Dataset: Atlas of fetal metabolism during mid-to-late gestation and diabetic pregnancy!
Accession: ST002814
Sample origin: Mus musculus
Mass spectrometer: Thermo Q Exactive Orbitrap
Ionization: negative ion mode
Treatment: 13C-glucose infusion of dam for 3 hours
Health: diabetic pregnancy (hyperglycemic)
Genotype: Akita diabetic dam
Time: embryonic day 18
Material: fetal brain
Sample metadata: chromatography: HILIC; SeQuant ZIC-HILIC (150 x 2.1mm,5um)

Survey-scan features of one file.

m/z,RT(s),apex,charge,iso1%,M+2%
90.9517,90,5.6e4,-,-,-
345.1290,90,4.8e4,-,-,-
136.8214,90,4.8e4,-,-,-
88.0598,90,4.7e4,-,-,-
121.5720,90,4.0e4,-,-,-
367.2305,90,3.9e4,-,-,-
85.1695,90,3.4e4,-,-,-
421.2251,90,3.0e4,-,-,-
816.5377,92,2.1e5,1,59,-
431.1378,92,2.0e5,-,-,-
485.4037,92,1.7e5,1,36,-
255.1895,92,1.6e5,-,-,-
297.2427,92,1.5e5,-,-,-
279.2326,92,1.5e5,-,-,-
305.2477,92,1.3e5,-,-,-
267.0918,92,1.2e5,-,-,-
331.2635,92,1.1e5,-,-,-
280.3268,92,1.1e5,-,-,-
336.3265,92,9.7e4,-,-,-
280.2982,92,9.3e4,-,-,-
485.4250,92,8.9e4,-,-,-
182.8955,92,8.7e4,-,-,-
637.3050,92,8.5e4,-,-,-
547.1459,92,8.5e4,-,-,-
772.5268,92,8.4e4,-,-,-
789.5191,92,8.0e4,-,-,-
88.1728,92,7.9e4,-,-,-
329.2480,92,7.9e4,-,-,-
295.1229,92,7.8e4,-,-,-
485.9944,92,7.5e4,-,-,-
269.0889,92,7.1e4,-,-,-
511.1486,92,6.6e4,-,-,-
85.1706,92,6.4e4,-,-,-
91.2873,92,5.4e4,-,-,-
353.2146,92,5.3e4,-,-,-
428.2064,92,4.9e4,-,-,-
341.1782,92,4.8e4,-,-,-
801.5733,92,4.8e4,-,-,-
776.5454,92,4.4e4,-,-,-
239.2008,92,4.2e4,-,-,-
84.9465,92,3.8e4,-,-,-
485.1499,92,3.6e4,-,-,-
401.2903,92,3.2e4,-,-,-
269.2483,95,1.8e5,-,-,-
213.1848,95,1.7e5,-,-,-
280.2845,95,1.5e5,-,-,-
269.2117,95,1.3e5,-,-,-
283.1384,95,1.2e5,-,-,-
368.2618,95,1.2e5,-,-,-
182.8987,95,1.2e5,-,-,-
326.2691,95,1.2e5,-,-,-
310.3109,95,1.1e5,-,-,-
285.2216,95,1.1e5,-,-,-
280.3088,95,1.1e5,-,-,-
271.2272,95,1.1e5,-,-,-
299.2584,95,1.0e5,-,-,-
298.2380,95,1.0e5,-,-,-
182.9550,95,9.5e4,-,-,-
283.3174,95,8.8e4,-,-,-
283.2151,95,8.3e4,-,-,-
276.2328,95,8.3e4,-,-,-
359.1445,95,7.4e4,-,-,-
391.2477,95,7.1e4,-,-,-
433.1543,95,6.6e4,-,-,-
278.1240,95,5.4e4,-,-,-
343.1575,95,5.2e4,-,-,-
197.1534,95,5.0e4,-,-,-
362.2362,95,4.9e4,-,-,-
93.6186,95,4.7e4,-,-,-
225.1850,95,4.2e4,-,-,-
184.8941,95,4.2e4,-,-,-
427.3205,95,4.0e4,-,-,-
183.0099,95,3.6e4,-,-,-
339.3256,95,3.2e4,-,-,-
255.3407,98,1.9e5,-,-,-
185.1536,98,1.7e5,-,-,-
412.1879,98,1.6e5,-,-,-
244.1368,98,1.5e5,-,-,-
342.2474,98,1.4e5,1,24,-
294.2428,98,1.4e5,-,-,-
70.0660,98,1.4e5,-,-,-
357.3000,98,1.2e5,-,-,-
484.9887,98,1.1e5,-,-,-
269.1389,98,1.0e5,-,-,-
283.3904,98,1.0e5,-,-,-
340.2483,98,8.8e4,-,-,-
763.5588,98,8.7e4,-,-,-
329.2689,98,7.6e4,-,-,-
211.1329,98,7.4e4,-,-,-
248.0794,98,6.3e4,-,-,-
270.2071,98,6.3e4,-,-,-
509.2870,98,5.9e4,-,-,-
313.2376,98,5.5e4,-,-,-
341.2691,98,5.1e4,-,-,-
769.5311,98,4.8e4,-,-,-
645.4451,98,4.5e4,-,-,-
344.2802,98,4.4e4,-,-,-
227.1527,98,4.4e4,-,-,-
671.4590,98,3.6e4,-,-,-
184.9873,98,3.3e4,-,-,-
88.2852,98,3.3e4,-,-,-
599.3189,101,1.5e5,1,33,-
500.2766,101,1.3e5,-,-,-
227.1074,101,1.2e5,-,-,-
265.1074,101,1.2e5,-,-,-
255.1214,101,1.1e5,-,-,-
341.2800,101,9.7e4,-,-,-
198.1853,101,8.4e4,-,-,-
280.1985,101,8.3e4,-,-,-
619.2873,101,7.9e4,-,-,-
464.3138,101,7.5e4,-,-,-
253.1440,101,7.4e4,-,-,-
568.2666,101,6.5e4,-,-,-
401.1594,101,5.5e4,-,-,-
800.5587,101,4.5e4,-,-,-
285.2063,101,4.1e4,-,-,-
213.1485,101,3.8e4,-,-,-
556.2777,101,3.6e4,-,-,-
169.1219,101,3.0e4,-,-,-
478.2925,104,1.8e5,-,-,-
308.2226,104,1.6e5,-,-,-
436.2822,104,1.6e5,1,25,-
326.2327,104,1.1e5,-,-,-
182.9909,104,1.0e5,-,-,-
524.2976,104,9.8e4,-,-,-
155.1063,104,9.2e4,-,-,-
571.2871,104,5.1e4,-,-,-
163.1115,104,5.1e4,-,-,-
462.2979,104,4.8e4,-,-,-
284.2852,104,4.3e4,-,-,-
467.1590,107,1.9e5,-,-,-
554.3077,107,1.6e5,1,28,-
409.2348,107,1.4e5,-,-,-
170.1173,107,1.2e5,-,-,-
227.2349,107,8.6e4,-,-,-
604.3241,107,4.7e4,-,-,-
450.2617,107,4.6e4,-,-,-
435.2502,107,3.7e4,-,-,-
184.1331,107,3.5e4,-,-,-
720.8957,107,3.2e4,2,108,-
99.0437,107,2.8e4,-,-,-
163.0752,110,1.4e5,-,-,-
148.9512,110,1.3e5,-,-,-
528.2921,110,1.3e5,1,26,-
242.1754,110,1.3e5,-,-,-
200.0918,110,3.9e4,-,-,-
155.0701,110,3.8e4,-,-,-
146.0234,110,3.7e4,-,-,-
156.1016,110,3.1e4,-,-,-
514.2830,113,1.7e5,-,-,-
916.4695,113,1.1e5,2,85,-
243.1707,113,1.0e5,-,-,-
465.1434,113,7.8e4,-,-,-
182.9547,113,7.7e4,-,-,-
145.1219,113,4.1e4,-,-,-
185.1170,113,3.9e4,-,-,-
903.4609,116,1.2e5,2,87,-
229.1547,116,1.1e5,-,-,-
213.1599,116,1.1e5,-,-,-
171.1014,116,9.1e4,-,-,-
159.1013,116,7.3e4,-,-,-
145.0855,116,6.9e4,-,-,-
164.9767,116,6.8e4,-,-,-
173.1171,116,6.4e4,-,-,-
227.0916,116,5.4e4,-,-,-
127.0751,116,4.3e4,-,-,-
187.0963,116,4.0e4,-,-,-
197.0809,116,3.0e4,-,-,-
159.0649,119,1.7e5,-,-,-
685.4335,119,1.7e5,-,-,-
200.1281,119,1.2e5,-,-,-
182.9874,119,1.1e5,-,-,-
172.1330,119,1.1e5,-,-,-
157.0857,119,9.8e4,-,-,-
173.0807,119,8.2e4,-,-,-
189.1121,119,7.1e4,-,-,-
336.0362,119,6.9e4,-,-,-
185.0806,119,6.7e4,-,-,-
185.0268,119,6.6e4,-,-,-
184.0968,119,6.5e4,-,-,-
218.0484,119,6.3e4,-,-,-
233.1022,119,5.8e4,-,-,-
183.1015,119,5.5e4,-,-,-
241.1438,119,4.6e4,-,-,-
170.0810,119,4.6e4,-,-,-
201.0757,119,4.5e4,-,-,-
213.0765,119,4.4e4,-,-,-
184.9330,119,3.9e4,-,-,-
175.0964,119,3.9e4,-,-,-
169.0860,119,3.8e4,-,-,-
201.1121,119,3.6e4,-,-,-
113.0594,119,3.0e4,-,-,-
215.0915,119,3.0e4,-,-,-
203.0916,119,2.4e4,-,-,-
166.0648,119,1.9e4,-,-,-
182.9370,122,1.1e5,-,-,-
192.0654,122,6.6e4,-,-,-
116.9271,122,5.6e4,-,-,-
226.1076,122,5.4e4,-,-,-
166.0295,122,3.2e4,-,-,-
